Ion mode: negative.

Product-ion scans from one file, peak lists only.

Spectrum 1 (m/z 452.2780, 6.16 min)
major [above 50% of base peak]: 255.233,452.278

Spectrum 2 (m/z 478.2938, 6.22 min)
major [above 50% of base peak]: 281.249,478.294

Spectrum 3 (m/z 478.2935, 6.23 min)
major [above 50% of base peak]: 478.294

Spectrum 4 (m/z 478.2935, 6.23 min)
major [above 50% of base peak]: 281.249,478.294

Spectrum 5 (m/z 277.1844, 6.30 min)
major [above 50% of base peak]: 277.184

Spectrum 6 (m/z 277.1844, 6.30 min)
major [above 50% of base peak]: 277.185

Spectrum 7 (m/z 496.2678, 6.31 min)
major [above 50% of base peak]: 496.268

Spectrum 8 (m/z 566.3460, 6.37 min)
major [above 50% of base peak]: 566.346

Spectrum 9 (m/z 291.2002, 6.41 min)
major [above 50% of base peak]: 291.200

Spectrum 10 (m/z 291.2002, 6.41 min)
major [above 50% of base peak]: 291.200
moderate [10-50%]: 79.957

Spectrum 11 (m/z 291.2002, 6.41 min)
major [above 50% of base peak]: 291.201
moderate [10-50%]: 79.957

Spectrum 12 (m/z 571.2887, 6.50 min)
major [above 50% of base peak]: 571.289
